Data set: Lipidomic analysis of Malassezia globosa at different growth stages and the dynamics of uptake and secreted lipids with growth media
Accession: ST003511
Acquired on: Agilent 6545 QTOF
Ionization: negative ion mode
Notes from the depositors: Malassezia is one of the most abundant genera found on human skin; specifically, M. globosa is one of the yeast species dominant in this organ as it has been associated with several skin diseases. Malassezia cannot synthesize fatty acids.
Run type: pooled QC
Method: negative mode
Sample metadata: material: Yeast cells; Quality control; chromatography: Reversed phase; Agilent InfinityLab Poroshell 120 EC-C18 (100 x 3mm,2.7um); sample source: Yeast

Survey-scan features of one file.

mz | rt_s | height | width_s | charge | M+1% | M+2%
202.002 | 1429 | 1.4e3 | 3 | - | - | -
203.016 | 1429 | 1.3e3 | 13 | - | - | -
172.065 | 1429 | 1.2e3 | 7 | - | - | -
216.055 | 1429 | 1.2e3 | 5 | - | - | -
509.317 | 1429 | 1.6e3 | 10 | - | - | -
713.622 | 1429 | 1.6e3 | 7 | 1 | 56 | -
132.013 | 1429 | 1.5e3 | 2 | - | - | -
371.262 | 1429 | 1.1e3 | 2 | - | - | -
200.059 | 1429 | 1.1e3 | 7 | - | - | -
128.002 | 1430 | 1.4e3 | 6 | - | - | -
1750.417 | 1430 | 1.4e3 | 5 | - | - | -
456.304 | 1430 | 3.2e3 | 6 | - | - | -
566.382 | 1430 | 2.2e3 | 9 | 1 | 51 | -
114.005 | 1430 | 1.2e3 | 9 | - | - | -
104.021 | 1430 | 1.4e3 | 9 | - | - | -
607.461 | 1430 | 1.4e3 | 7 | - | - | -
303.055 | 1430 | 1.2e3 | 5 | - | - | -
1750.409 | 1431 | 1.5e3 | 7 | - | - | -
1604.370 | 1431 | 1.1e3 | 10 | 1 | 74 | -
372.067 | 1431 | 1.7e3 | 4 | - | - | -
112.006 | 1431 | 1.6e3 | 4 | - | - | -
460.332 | 1431 | 1.5e3 | 5 | - | - | -
272.985 | 1431 | 1.4e3 | 8 | - | - | -
1937.424 | 1432 | 2.4e3 | 4 | 1 | 129 | -
1529.352 | 1432 | 1.1e3 | 9 | - | - | -
1951.470 | 1432 | 1.0e3 | 4 | 1 | 109 | -
232.013 | 1432 | 1.8e3 | 11 | - | - | -
501.362 | 1432 | 3.3e3 | 9 | - | - | -
1910.428 | 1433 | 1.3e3 | 4 | 1 | 128 | -
443.321 | 1433 | 1.1e3 | 4 | - | - | -
527.450 | 1434 | 1.7e3 | 18 | - | - | -
502.365 | 1434 | 1.3e3 | 10 | - | - | -
428.307 | 1434 | 1.1e3 | 12 | - | - | -
414.328 | 1435 | 1.4e3 | 4 | - | - | -
755.625 | 1436 | 1.8e3 | 17 | - | - | -
457.320 | 1438 | 1.0e3 | 7 | - | - | -
443.351 | 1438 | 2.2e3 | 7 | - | - | -
559.314 | 1439 | 1.1e3 | 7 | - | - | -
573.310 | 1440 | 1.0e3 | 11 | - | - | -
514.326 | 1441 | 2.4e3 | 12 | - | - | -
531.318 | 1441 | 1.4e3 | 10 | - | - | -
543.317 | 1441 | 1.4e3 | 8 | - | - | -
447.315 | 1442 | 2.2e3 | 10 | - | - | -
572.312 | 1442 | 1.0e3 | 13 | - | - | -
756.628 | 1443 | 1.3e3 | 16 | - | - | -
530.321 | 1443 | 1.3e3 | 9 | - | - | -
240.061 | 1444 | 1.6e3 | 4 | - | - | -
314.080 | 1445 | 1.6e3 | 4 | - | - | -
1242.771 | 1445 | 1.4e3 | 3 | 1 | 58 | -
490.315 | 1445 | 1.1e3 | 10 | - | - | -
770.623 | 1446 | 1.1e3 | 12 | - | - | -
315.076 | 1446 | 1.1e3 | 5 | - | - | -
768.624 | 1446 | 1.0e3 | 9 | - | - | -
309.174 | 1447 | 1.3e3 | 5 | - | - | -
163.004 | 1447 | 1.1e3 | 11 | - | - | -
297.154 | 1447 | 1.1e3 | 8 | - | - | -
143.901 | 1447 | 1.9e3 | 8 | - | - | -
485.317 | 1447 | 2.8e3 | 14 | - | - | -
487.362 | 1448 | 2.3e3 | 5 | 1 | 38 | -
102.005 | 1448 | 1.3e3 | 9 | - | - | -
559.314 | 1448 | 1.2e3 | 6 | - | - | -
462.315 | 1448 | 1.2e3 | 8 | - | - | -
769.622 | 1448 | 1.4e3 | 19 | - | - | -
500.366 | 1449 | 1.7e3 | 3 | - | - | -
461.329 | 1449 | 2.3e3 | 6 | 1 | 42 | -
510.320 | 1449 | 1.1e3 | 16 | - | - | -
265.052 | 1450 | 2.1e3 | 7 | - | - | -
1985.450 | 1450 | 1.3e3 | 4 | - | - | -
292.056 | 1450 | 1.2e3 | 3 | - | - | -
233.009 | 1450 | 2.3e3 | 8 | - | - | -
1825.430 | 1450 | 2.0e3 | 13 | - | - | -
275.057 | 1450 | 2.0e3 | 7 | - | - | -
428.272 | 1450 | 1.9e3 | 5 | - | - | -
445.086 | 1450 | 1.3e3 | 4 | - | - | -
203.017 | 1450 | 1.3e3 | 6 | - | - | -
104.001 | 1450 | 1.1e3 | 12 | - | - | -
289.109 | 1450 | 1.1e3 | 6 | - | - | -
263.060 | 1450 | 1.0e3 | 5 | - | - | -
114.005 | 1450 | 1.7e3 | 5 | - | - | -
190.019 | 1450 | 1.5e3 | 6 | - | - | -
1675.390 | 1450 | 1.2e3 | 10 | 1 | 116 | -
216.054 | 1450 | 1.0e3 | 3 | - | - | -
319.100 | 1451 | 2.7e3 | 4 | - | - | -
217.052 | 1451 | 1.9e3 | 7 | - | - | -
190.004 | 1451 | 1.7e3 | 4 | - | - | -
203.000 | 1451 | 1.5e3 | 4 | - | - | -
276.058 | 1451 | 1.3e3 | 3 | - | - | -
1823.429 | 1451 | 1.2e3 | 15 | - | - | -
274.060 | 1451 | 1.2e3 | 6 | - | - | -
144.052 | 1451 | 2.6e3 | 5 | - | - | -
456.303 | 1451 | 2.5e3 | 12 | - | - | -
289.058 | 1451 | 2.2e3 | 4 | - | - | -
261.004 | 1451 | 1.7e3 | 6 | - | - | -
128.999 | 1451 | 1.7e3 | 11 | - | - | -
1986.447 | 1451 | 1.5e3 | 4 | 1 | 97 | -
405.100 | 1451 | 1.2e3 | 2 | - | - | -
404.103 | 1451 | 1.2e3 | 3 | - | - | -
317.107 | 1451 | 1.1e3 | 4 | - | - | -
1176.782 | 1451 | 2.2e3 | 6 | 1 | 50 | -
277.055 | 1451 | 1.7e3 | 4 | - | - | -
305.104 | 1451 | 1.2e3 | 4 | - | - | -
509.318 | 1452 | 2.3e3 | 13 | - | - | -
200.059 | 1452 | 1.6e3 | 5 | - | - | -
1602.375 | 1452 | 1.2e3 | 25 | - | - | -
146.012 | 1452 | 1.1e3 | 6 | - | - | -
146.991 | 1452 | 1.1e3 | 3 | - | - | -
1826.430 | 1452 | 2.4e3 | 14 | 1 | 75 | -
318.104 | 1452 | 2.0e3 | 4 | - | - | -
202.020 | 1452 | 1.3e3 | 6 | - | - | -
117.000 | 1452 | 1.2e3 | 6 | - | - | -
161.005 | 1452 | 1.1e3 | 11 | - | - | -
264.056 | 1452 | 1.4e3 | 6 | - | - | -
220.053 | 1452 | 1.4e3 | 2 | - | - | -
216.055 | 1452 | 1.3e3 | 5 | - | - | -
305.048 | 1453 | 2.8e3 | 6 | - | - | -
136.891 | 1453 | 1.3e3 | 15 | - | - | -
1824.430 | 1453 | 1.9e3 | 13 | - | - | -
303.055 | 1453 | 1.1e3 | 5 | - | - | -
129.021 | 1453 | 1.1e3 | 9 | - | - | -
529.465 | 1454 | 2.9e3 | 8 | - | - | -
313.218 | 1454 | 1.7e3 | 13 | - | - | -
189.022 | 1454 | 1.3e3 | 4 | - | - | -
462.334 | 1454 | 1.1e3 | 12 | - | - | -
418.326 | 1454 | 1.8e3 | 15 | - | - | -
203.016 | 1454 | 1.1e3 | 6 | - | - | -
149.010 | 1454 | 2.8e3 | 5 | - | - | -
223.044 | 1454 | 1.0e3 | 4 | - | - | -
224.029 | 1455 | 2.9e3 | 6 | - | - | -
225.026 | 1455 | 1.7e3 | 3 | - | - | -
315.077 | 1455 | 2.3e3 | 2 | - | - | -
472.317 | 1455 | 2.2e3 | 19 | - | - | -
414.328 | 1455 | 1.1e3 | 19 | - | - | -
1528.354 | 1455 | 1.0e3 | 10 | - | - | -
118.900 | 1456 | 1.4e3 | 6 | - | - | -
415.317 | 1456 | 2.5e3 | 2 | - | - | -
136.862 | 1456 | 1.2e3 | 3 | - | - | -
567.381 | 1457 | 1.7e3 | 8 | - | - | -
501.363 | 1457 | 3.0e3 | 14 | - | - | -
428.307 | 1457 | 1.3e3 | 13 | - | - | -
444.321 | 1457 | 1.6e3 | 13 | - | - | -
501.307 | 1457 | 1.1e3 | 8 | - | - | -
490.319 | 1457 | 1.1e3 | 3 | - | - | -
756.627 | 1457 | 1.0e3 | 9 | - | - | -
399.312 | 1458 | 1.4e3 | 19 | - | - | -
326.188 | 1458 | 1.7e3 | 1 | - | - | -
412.312 | 1458 | 1.6e3 | 7 | - | - | -
414.311 | 1458 | 1.5e3 | 12 | - | - | -
416.324 | 1458 | 2.7e3 | 14 | - | - | -
543.314 | 1458 | 1.2e3 | 11 | - | - | -
528.453 | 1458 | 1.1e3 | 7 | - | - | -
429.304 | 1459 | 1.9e3 | 12 | - | - | -
1027.868 | 1459 | 1.4e3 | 22 | - | - | -
967.802 | 1459 | 1.0e3 | 3 | 1 | 52 | -
502.365 | 1459 | 1.4e3 | 10 | - | - | -
399.294 | 1459 | 1.4e3 | 11 | - | - | -
415.309 | 1459 | 2.5e3 | 3 | - | - | -
755.626 | 1459 | 1.6e3 | 9 | - | - | -
460.332 | 1459 | 1.5e3 | 5 | - | - | -
461.312 | 1460 | 2.9e3 | 12 | - | - | -
659.401 | 1460 | 2.3e3 | 26 | - | - | -
186.007 | 1460 | 2.2e3 | 2 | - | - | -
543.445 | 1460 | 1.1e3 | 11 | - | - | -
415.323 | 1460 | 2.2e3 | 3 | - | - | -
531.318 | 1460 | 1.6e3 | 10 | - | - | -
517.320 | 1460 | 1.2e3 | 10 | - | - | -
769.621 | 1460 | 1.1e3 | 9 | - | - | -
413.309 | 1461 | 2.9e3 | 12 | - | - | -
415.316 | 1461 | 2.6e3 | 5 | - | - | -
1054.892 | 1461 | 1.6e3 | 3 | 1 | 41 | -
503.321 | 1461 | 1.3e3 | 12 | - | - | -
514.326 | 1461 | 1.9e3 | 8 | - | - | -
1053.889 | 1462 | 1.7e3 | 4 | - | - | -
462.314 | 1462 | 1.1e3 | 11 | - | - | -
559.316 | 1462 | 1.3e3 | 10 | - | - | -
460.334 | 1463 | 1.3e3 | 6 | - | - | -
714.626 | 1463 | 1.0e3 | 14 | - | - | -
247.062 | 1464 | 1.5e3 | 4 | - | - | -
1679.390 | 1464 | 1.4e3 | 20 | - | - | -
231.047 | 1464 | 1.1e3 | 4 | - | - | -
163.004 | 1464 | 1.1e3 | 7 | - | - | -
1175.779 | 1464 | 3.2e3 | 7 | 1 | 76 | -
529.465 | 1464 | 3.2e3 | 7 | - | - | -
319.101 | 1464 | 2.9e3 | 4 | - | - | -
112.007 | 1464 | 2.5e3 | 3 | - | - | -
272.984 | 1464 | 2.0e3 | 7 | - | - | -
205.013 | 1464 | 1.9e3 | 6 | - | - | -
190.004 | 1464 | 1.7e3 | 4 | - | - | -
374.111 | 1464 | 1.4e3 | 4 | - | - | -
230.051 | 1464 | 1.2e3 | 1 | - | - | -
202.002 | 1464 | 1.1e3 | 4 | - | - | -
1601.375 | 1464 | 1.1e3 | 18 | - | - | -
201.056 | 1465 | 2.1e3 | 4 | - | - | -
317.107 | 1465 | 1.7e3 | 3 | - | - | -
216.054 | 1465 | 1.6e3 | 5 | - | - | -
172.064 | 1465 | 1.3e3 | 8 | - | - | -
144.052 | 1465 | 3.3e3 | 4 | - | - | -
277.055 | 1465 | 2.8e3 | 2 | - | - | -
305.104 | 1465 | 2.4e3 | 2 | - | - | -
128.001 | 1465 | 2.0e3 | 4 | - | - | -
264.055 | 1465 | 2.0e3 | 7 | - | - | -
289.108 | 1465 | 1.7e3 | 2 | - | - | -
1603.374 | 1465 | 1.4e3 | 33 | - | - | -
304.107 | 1465 | 1.2e3 | 5 | - | - | -
288.113 | 1465 | 1.0e3 | 4 | - | - | -
115.002 | 1465 | 3.0e3 | 5 | - | - | -
289.058 | 1465 | 2.7e3 | 4 | - | - | -
217.053 | 1465 | 2.5e3 | 4 | - | - | -
173.061 | 1465 | 2.3e3 | 2 | - | - | -
265.052 | 1465 | 2.3e3 | 5 | - | - | -
404.103 | 1465 | 1.9e3 | 3 | - | - | -
607.460 | 1465 | 1.8e3 | 8 | - | - | -
165.001 | 1466 | 1.7e3 | 3 | - | - | -
405.099 | 1466 | 1.3e3 | 3 | - | - | -
390.106 | 1466 | 1.1e3 | 3 | - | - | -
1752.410 | 1466 | 1.8e3 | 32 | - | - | -
1177.786 | 1466 | 1.4e3 | 6 | - | - | -
713.578 | 1466 | 1.3e3 | 5 | 1 | 40 | -
461.313 | 1467 | 1.7e3 | 3 | - | - | -
103.058 | 1467 | 1.5e3 | 2 | - | - | -
260.009 | 1467 | 1.2e3 | 2 | - | - | -
713.622 | 1468 | 2.1e3 | 11 | - | - | -
1604.378 | 1468 | 1.1e3 | 2 | 1 | 84 | -
527.449 | 1468 | 2.4e3 | 10 | - | - | -
265.149 | 1468 | 1.5e3 | 3 | - | - | -
223.044 | 1468 | 1.2e3 | 7 | - | - | -
531.319 | 1469 | 1.4e3 | 7 | - | - | -
472.316 | 1469 | 2.1e3 | 8 | - | - | -
1753.410 | 1469 | 1.4e3 | 24 | 1 | 74 | -
462.315 | 1469 | 1.1e3 | 6 | - | - | -
132.923 | 1470 | 2.9e3 | 14 | - | - | -
485.317 | 1470 | 1.5e3 | 8 | - | - | -
530.318 | 1470 | 1.2e3 | 5 | - | - | -
116.920 | 1470 | 1.1e3 | 3 | - | - | -
225.026 | 1470 | 2.1e3 | 5 | - | - | -
443.351 | 1470 | 2.1e3 | 9 | - | - | -
429.304 | 1471 | 1.4e3 | 7 | - | - | -
1749.412 | 1471 | 1.2e3 | 24 | 1 | 111 | -
163.062 | 1471 | 1.0e3 | 2 | - | - | -
458.315 | 1471 | 3.2e3 | 7 | - | - | -
515.322 | 1471 | 2.0e3 | 7 | - | - | -
488.365 | 1471 | 1.1e3 | 3 | - | - | -
415.324 | 1472 | 2.7e3 | 2 | - | - | -
461.311 | 1472 | 2.5e3 | 6 | - | - | -
461.330 | 1472 | 2.2e3 | 8 | - | - | -
415.308 | 1472 | 1.8e3 | 3 | - | - | -
1647.989 | 1472 | 1.3e3 | 2 | - | - | -
1604.372 | 1472 | 1.1e3 | 32 | - | - | -
416.325 | 1472 | 2.0e3 | 3 | - | - | -
764.602 | 1472 | 1.5e3 | 25 | - | - | -
218.929 | 1472 | 1.2e3 | 6 | - | - | -
241.058 | 1472 | 2.3e3 | 4 | - | - | -
1678.393 | 1472 | 1.6e3 | 20 | - | - | -
500.365 | 1472 | 1.5e3 | 8 | - | - | -
551.255 | 1473 | 1.2e3 | 7 | - | - | -
709.648 | 1473 | 1.1e3 | 8 | - | - | -
157.014 | 1473 | 1.8e3 | 7 | - | - | -
317.107 | 1473 | 1.4e3 | 4 | - | - | -
217.053 | 1474 | 2.4e3 | 4 | - | - | -
172.064 | 1474 | 1.6e3 | 3 | - | - | -
608.464 | 1474 | 1.0e3 | 5 | - | - | -
318.104 | 1474 | 2.8e3 | 4 | - | - | -
173.061 | 1474 | 2.2e3 | 3 | - | - | -
117.000 | 1474 | 1.8e3 | 3 | - | - | -
147.009 | 1474 | 1.8e3 | 4 | - | - | -
530.468 | 1474 | 1.5e3 | 7 | - | - | -
146.013 | 1474 | 1.4e3 | 4 | - | - | -
216.055 | 1474 | 1.4e3 | 5 | - | - | -
288.113 | 1474 | 1.3e3 | 2 | - | - | -
289.058 | 1475 | 2.9e3 | 5 | - | - | -
277.054 | 1475 | 2.7e3 | 5 | - | - | -
730.621 | 1475 | 2.6e3 | 31 | - | - | -
303.055 | 1475 | 1.7e3 | 4 | - | - | -
304.107 | 1475 | 1.6e3 | 3 | - | - | -
289.109 | 1475 | 1.5e3 | 4 | 1 | 29 | -
305.103 | 1475 | 1.4e3 | 5 | - | - | -
1177.785 | 1475 | 1.2e3 | 5 | - | - | -
130.017 | 1475 | 3.4e3 | 12 | - | - | -
319.100 | 1475 | 3.2e3 | 4 | - | - | -
276.058 | 1475 | 2.3e3 | 3 | - | - | -
242.177 | 1475 | 1.6e3 | 10 | - | - | -
404.103 | 1475 | 1.5e3 | 3 | - | - | -
189.021 | 1475 | 1.1e3 | 10 | - | - | -
169.834 | 1476 | 1.1e3 | 14 | - | - | -
954.665 | 1476 | 1.0e3 | 18 | 1 | 80 | -
431.034 | 1476 | 1.1e3 | 14 | - | - | -
221.155 | 1476 | 1.1e3 | 14 | - | - | -
1824.431 | 1477 | 1.4e3 | 12 | - | - | -
953.665 | 1477 | 1.4e3 | 9 | - | - | -
381.233 | 1477 | 1.3e3 | 31 | - | - | -
454.292 | 1477 | 1.3e3 | 43 | - | - | -
747.619 | 1477 | 1.2e3 | 9 | - | - | -
172.830 | 1478 | 1.1e3 | 6 | - | - | -
429.303 | 1479 | 1.5e3 | 5 | - | - | -
447.316 | 1479 | 1.4e3 | 5 | - | - | -
514.325 | 1479 | 1.4e3 | 4 | - | - | -
460.317 | 1480 | 2.2e3 | 6 | - | - | -
444.322 | 1480 | 1.4e3 | 3 | - | - | -
220.053 | 1480 | 1.8e3 | 5 | - | - | -
239.074 | 1480 | 1.2e3 | 3 | - | - | -
190.004 | 1481 | 1.6e3 | 5 | - | - | -
277.055 | 1481 | 3.0e3 | 5 | - | - | -
318.104 | 1481 | 2.5e3 | 4 | - | - | -
177.001 | 1481 | 1.6e3 | 4 | - | - | -
174.007 | 1481 | 1.1e3 | 6 | - | - | -
317.107 | 1481 | 1.3e3 | 4 | - | - | -
261.005 | 1481 | 1.2e3 | 2 | - | - | -
275.057 | 1482 | 2.2e3 | 5 | - | - | -
305.103 | 1482 | 1.4e3 | 5 | - | - | -
288.112 | 1482 | 1.2e3 | 4 | - | - | -
404.102 | 1482 | 1.1e3 | 11 | - | - | -
319.101 | 1482 | 2.4e3 | 4 | - | - | -
139.007 | 1482 | 2.0e3 | 18 | - | - | -
117.000 | 1482 | 1.5e3 | 3 | - | - | -
326.188 | 1482 | 1.2e3 | 4 | - | - | -
337.207 | 1483 | 2.3e3 | 19 | - | - | -
167.038 | 1483 | 1.4e3 | 6 | - | - | -
129.054 | 1484 | 1.1e3 | 5 | - | - | -
446.320 | 1484 | 1.1e3 | 4 | - | - | -
510.319 | 1484 | 1.0e3 | 4 | - | - | -
134.894 | 1485 | 2.7e3 | 4 | - | - | -
501.362 | 1485 | 1.4e3 | 5 | - | - | -
373.066 | 1485 | 1.8e3 | 3 | - | - | -
461.328 | 1485 | 1.2e3 | 3 | - | - | -
103.002 | 1487 | 2.7e3 | 13 | - | - | -
128.002 | 1487 | 1.9e3 | 3 | - | - | -
132.014 | 1487 | 1.8e3 | 6 | - | - | -
200.059 | 1487 | 1.7e3 | 2 | - | - | -
129.021 | 1488 | 1.6e3 | 2 | - | - | -
272.984 | 1488 | 1.4e3 | 6 | - | - | -
460.317 | 1489 | 1.4e3 | 2 | - | - | -
102.005 | 1489 | 1.3e3 | 8 | - | - | -
103.057 | 1490 | 2.3e3 | 4 | - | - | -
104.001 | 1490 | 1.4e3 | 5 | - | - | -
265.052 | 1490 | 2.1e3 | 22 | - | - | -
191.016 | 1490 | 1.9e3 | 3 | - | - | -
444.354 | 1490 | 1.3e3 | 8 | - | - | -
425.260 | 1490 | 1.0e3 | 3 | - | - | -
304.107 | 1491 | 1.3e3 | 3 | - | - | -
216.055 | 1492 | 1.8e3 | 3 | - | - | -
117.000 | 1492 | 1.8e3 | 7 | - | - | -
305.104 | 1492 | 1.6e3 | 4 | - | - | -
292.055 | 1492 | 1.5e3 | 12 | - | - | -
458.317 | 1492 | 1.3e3 | 3 | - | - | -
274.061 | 1492 | 1.2e3 | 3 | - | - | -
157.015 | 1493 | 1.5e3 | 3 | - | - | -
161.006 | 1493 | 1.1e3 | 7 | - | - | -
133.010 | 1494 | 2.6e3 | 7 | - | - | -
447.317 | 1494 | 1.0e3 | 2 | - | - | -
1175.780 | 1494 | 1.5e3 | 17 | - | - | -
415.316 | 1494 | 1.5e3 | 5 | - | - | -
225.028 | 1494 | 1.2e3 | 2 | - | - | -
129.003 | 1495 | 1.1e3 | 10 | - | - | -
203.016 | 1496 | 1.5e3 | 4 | - | - | -
128.999 | 1496 | 2.1e3 | 43 | - | - | -
276.058 | 1496 | 2.5e3 | 16 | - | - | -
725.644 | 1496 | 1.7e3 | 37 | - | - | -
146.012 | 1498 | 1.3e3 | 4 | - | - | -
305.104 | 1500 | 1.3e3 | 4 | - | - | -
202.003 | 1500 | 1.3e3 | 3 | - | - | -
104.001 | 1500 | 1.5e3 | 5 | - | - | -
307.046 | 1502 | 1.1e3 | 2 | - | - | -
305.104 | 1503 | 1.4e3 | 9 | - | - | -
274.060 | 1503 | 1.4e3 | 2 | - | - | -
308.041 | 1503 | 1.2e3 | 2 | - | - | -
157.015 | 1503 | 1.6e3 | 4 | - | - | -
165.001 | 1504 | 2.1e3 | 2 | - | - | -
131.052 | 1504 | 1.0e3 | 3 | - | - | -
104.021 | 1504 | 2.5e3 | 6 | - | - | -
459.315 | 1505 | 1.1e3 | 2 | - | - | -
216.054 | 1506 | 1.5e3 | 3 | - | - | -
191.015 | 1507 | 1.2e3 | 8 | - | - | -
107.013 | 1511 | 1.1e3 | 3 | - | - | -
166.041 | 1511 | 1.0e3 | 3 | - | - | -
204.017 | 1512 | 1.8e3 | 1 | - | - | -
415.317 | 1513 | 1.7e3 | 27 | - | - | -
149.009 | 1515 | 1.6e3 | 4 | - | - | -
218.993 | 1515 | 1.1e3 | 4 | - | - | -
131.999 | 1515 | 1.1e3 | 2 | - | - | -
186.007 | 1516 | 1.1e3 | 2 | - | - | -
103.057 | 1516 | 2.2e3 | 14 | - | - | -
220.053 | 1517 | 1.1e3 | 3 | - | - | -
114.006 | 1517 | 1.4e3 | 2 | - | - | -
129.003 | 1518 | 1.6e3 | 4 | - | - | -
129.021 | 1518 | 1.6e3 | 1 | - | - | -
357.987 | 1518 | 1.5e3 | 4 | - | - | -
220.054 | 1520 | 1.2e3 | 2 | - | - | -
161.062 | 1521 | 1.3e3 | 4 | - | - | -
303.055 | 1521 | 1.2e3 | 3 | - | - | -
305.104 | 1522 | 1.3e3 | 11 | - | - | -
180.973 | 1522 | 1.3e3 | 6 | - | - | -
955.970 | 1523 | 1.7e3 | 29 | - | - | -
337.206 | 1525 | 1.1e3 | 5 | - | - | -
206.056 | 1528 | 1.5e3 | 3 | - | - | -
104.001 | 1529 | 1.5e3 | 6 | - | - | -
358.983 | 1530 | 1.3e3 | 7 | - | - | -
165.001 | 1530 | 1.1e3 | 8 | - | - | -
205.068 | 1532 | 1.0e3 | 8 | - | - | -
275.056 | 1533 | 1.2e3 | 2 | - | - | -
163.003 | 1533 | 1.0e3 | 4 | - | - | -
119.052 | 1533 | 1.1e3 | 3 | - | - | -
